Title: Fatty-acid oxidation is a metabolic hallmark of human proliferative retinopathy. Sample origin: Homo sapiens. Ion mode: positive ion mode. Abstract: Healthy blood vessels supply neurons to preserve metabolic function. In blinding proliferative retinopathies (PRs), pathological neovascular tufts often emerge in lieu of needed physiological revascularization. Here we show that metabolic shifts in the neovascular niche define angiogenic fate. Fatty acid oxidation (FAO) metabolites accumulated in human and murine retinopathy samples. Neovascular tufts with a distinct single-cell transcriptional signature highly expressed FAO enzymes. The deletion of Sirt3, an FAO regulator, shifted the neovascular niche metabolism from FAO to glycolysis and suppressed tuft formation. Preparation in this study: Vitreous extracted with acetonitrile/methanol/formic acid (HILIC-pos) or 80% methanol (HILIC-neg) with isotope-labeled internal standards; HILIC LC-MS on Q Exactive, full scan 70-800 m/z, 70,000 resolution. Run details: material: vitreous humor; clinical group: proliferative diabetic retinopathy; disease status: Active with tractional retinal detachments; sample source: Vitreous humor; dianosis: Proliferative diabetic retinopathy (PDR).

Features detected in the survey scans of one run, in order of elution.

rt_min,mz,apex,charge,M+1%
2.00,431.315,2.3e6,1,28
2.00,327.264,1.7e6,1,17
2.00,399.322,1.2e6,1,20
2.00,192.138,1.1e6,-,-
2.00,336.202,1.0e6,1,14
2.00,347.315,9.2e5,1,24
2.00,292.175,3.4e5,-,-
2.00,364.233,1.9e5,-,-
2.01,297.133,9.2e5,1,16
2.01,364.342,6.7e5,-,-
2.01,80.049,6.0e5,-,-
2.01,508.436,2.3e5,-,-
2.01,376.319,2.0e5,-,-
2.01,182.962,1.9e5,-,-
2.01,229.120,1.8e5,-,-
2.01,295.014,1.5e5,-,-
2.02,156.138,1.9e6,1,9
2.02,100.076,1.7e6,-,-
2.02,213.146,1.5e6,-,-
2.02,333.300,1.5e6,1,24
2.02,352.321,1.3e6,1,23
2.02,223.988,1.0e6,-,-
2.02,350.326,8.6e5,1,18
2.02,355.190,8.4e5,-,-
2.02,212.201,6.4e5,-,-
2.02,339.974,4.0e5,-,-
2.02,331.175,3.8e5,-,-
2.02,395.363,3.6e5,-,-
2.02,101.096,3.1e5,-,-
2.02,453.188,3.0e5,-,-
2.02,381.001,2.9e5,-,-
2.02,82.065,2.4e5,-,-
2.02,288.180,2.3e5,-,-
2.02,337.180,2.3e5,-,-
2.02,208.191,2.0e5,-,-
2.02,200.972,1.8e5,-,-
2.02,204.087,1.8e5,-,-
2.02,318.118,1.5e5,-,-
2.03,336.311,1.2e6,-,-
2.03,256.263,1.1e6,-,-
2.03,448.233,1.1e6,1,20
2.03,228.232,8.9e5,-,-
2.03,348.202,7.3e5,-,-
2.03,149.060,6.9e5,-,-
2.03,118.086,6.5e5,-,-
2.03,167.020,6.4e5,-,-
2.03,151.097,4.1e5,-,-
2.03,287.110,3.1e5,-,-
2.03,200.043,1.7e5,-,-
2.03,420.234,1.6e5,-,-
2.04,188.128,1.6e6,-,-
2.04,97.101,1.3e6,-,-
2.04,142.123,1.2e6,-,-
2.04,255.123,6.7e5,-,-
2.04,431.207,3.9e5,-,-
2.04,196.060,2.6e5,-,-
2.04,375.322,2.1e5,-,-
2.04,203.091,1.8e5,-,-
2.04,451.165,1.6e5,-,-
2.05,125.096,2.0e6,-,-
2.05,141.091,1.8e6,-,-
2.05,227.128,1.4e6,1,11
2.05,165.091,1.3e6,1,11
2.05,125.060,1.1e6,-,-
2.05,171.101,1.0e6,-,-
2.05,127.075,9.9e5,-,-
2.05,304.175,8.7e5,-,-
2.05,209.117,7.9e5,-,-
2.05,253.143,7.1e5,-,-
2.05,225.112,6.5e5,-,-
2.05,223.133,5.4e5,-,-
2.05,306.155,5.1e5,-,-
2.05,163.112,4.9e5,-,-
2.05,326.305,4.6e5,-,-
2.05,205.122,4.4e5,-,-
2.05,201.112,4.2e5,-,-
2.05,93.070,3.8e5,-,-
2.05,297.170,3.8e5,-,-
2.05,271.154,3.7e5,-,-
2.05,583.255,3.4e5,-,-
2.05,243.088,3.4e5,-,-
2.05,210.149,3.4e5,-,-
2.05,313.165,3.2e5,-,-
2.05,187.096,3.1e5,-,-
2.05,325.201,2.7e5,-,-
2.05,269.175,2.4e5,-,-
2.05,237.112,2.4e5,-,-
2.05,291.253,2.4e5,-,-
2.05,197.081,2.3e5,-,-
2.05,357.191,2.2e5,-,-
2.05,339.180,2.2e5,-,-
2.05,353.196,2.2e5,-,-
2.05,307.190,1.9e5,-,-
2.05,147.080,1.9e5,-,-
2.06,137.096,2.3e6,1,8
2.06,121.101,2.1e6,1,10
2.06,115.075,2.0e6,-,-
2.06,111.080,2.0e6,-,-
2.06,163.133,1.9e6,-,-
2.06,139.075,1.9e6,1,9
2.06,109.065,1.6e6,-,-
2.06,95.085,1.6e6,-,-
2.06,343.259,1.4e6,-,-
2.06,183.078,1.4e6,-,-
2.06,179.107,1.4e6,1,12
2.06,200.201,1.3e6,-,-
2.06,438.379,1.2e6,-,-
2.06,167.107,1.2e6,-,-
2.06,139.112,1.2e6,-,-
2.06,101.060,1.1e6,-,-
2.06,307.202,1.1e6,-,-
2.06,363.310,1.1e6,-,-
2.06,380.337,1.1e6,-,-
2.06,123.117,1.1e6,-,-
2.06,345.275,1.0e6,-,-
2.06,452.394,1.0e6,-,-
2.06,193.122,9.9e5,-,-
2.06,296.258,9.9e5,-,-
2.06,181.122,8.6e5,-,-
2.06,394.353,8.4e5,-,-
2.06,372.347,8.2e5,-,-
2.06,377.326,8.2e5,-,-
2.06,408.368,8.1e5,-,-
2.06,211.133,7.9e5,-,-
2.06,294.243,7.7e5,-,-
2.06,267.159,7.7e5,-,-
2.06,391.342,7.2e5,-,-
2.06,251.128,6.9e5,-,-
2.06,287.149,6.7e5,-,-
2.06,195.102,6.6e5,-,-
2.06,151.112,6.6e5,-,-
2.06,422.384,6.5e5,-,-
2.06,133.101,6.5e5,-,-
2.06,235.190,6.5e5,-,-
2.06,251.146,6.5e5,-,-
2.06,131.070,6.4e5,-,-
2.06,151.075,6.4e5,-,-
2.06,181.086,6.3e5,-,-
2.06,197.117,6.3e5,-,-
2.06,283.154,6.2e5,-,-
2.06,269.138,6.0e5,-,-
2.06,149.096,5.9e5,-,-
2.06,263.237,5.8e5,-,-
2.06,207.138,5.5e5,-,-
2.06,185.117,5.4e5,-,-
2.06,185.081,5.2e5,-,-
2.06,225.148,5.2e5,-,-
2.06,243.123,5.1e5,-,-
2.06,213.112,5.1e5,-,-
2.06,183.138,4.8e5,-,-
2.06,177.127,4.7e5,-,-
2.06,272.222,4.5e5,-,-
2.06,237.148,4.5e5,-,-
2.06,334.274,4.4e5,-,-
2.06,179.143,4.4e5,-,-
2.06,167.070,4.3e5,-,-
2.06,241.143,4.2e5,-,-
2.06,251.164,4.1e5,-,-
2.06,397.311,4.1e5,-,-
2.06,235.133,4.0e5,-,-
2.06,405.357,4.0e5,-,-
2.06,151.148,3.9e5,-,-
2.06,299.139,3.9e5,-,-
2.06,447.310,3.8e5,-,-
2.06,415.316,3.7e5,-,-
2.06,191.107,3.6e5,-,-
2.06,259.202,3.5e5,-,-
2.06,245.138,3.5e5,-,-
2.06,221.117,3.5e5,-,-
2.06,265.143,3.5e5,-,-
2.06,297.232,3.5e5,-,-
2.06,161.096,3.4e5,-,-
2.06,295.154,3.4e5,-,-
2.06,312.253,3.3e5,-,-
2.06,381.311,3.3e5,-,-
2.06,175.112,3.2e5,-,-
2.06,166.086,3.2e5,-,-
2.06,85.065,3.2e5,-,-
2.06,207.102,3.2e5,-,-
2.06,437.374,3.1e5,-,-
2.06,159.117,3.1e5,-,-
2.06,301.089,3.1e5,-,-
2.06,285.133,3.1e5,-,-
2.06,161.132,3.0e5,-,-
2.06,249.148,3.0e5,-,-
2.06,323.185,3.0e5,-,-
2.06,305.186,3.0e5,-,-
2.06,184.170,3.0e5,-,-
2.06,293.175,3.0e5,-,-
2.06,227.091,3.0e5,-,-
2.06,241.107,3.0e5,-,-
2.06,350.217,2.9e5,-,-
2.06,113.096,2.8e5,-,-
2.06,283.079,2.8e5,-,-
2.06,292.227,2.7e5,-,-
2.06,186.149,2.7e5,-,-
2.06,265.180,2.7e5,-,-
2.06,180.102,2.6e5,-,-
2.06,311.149,2.6e5,-,-
2.06,351.207,2.6e5,-,-
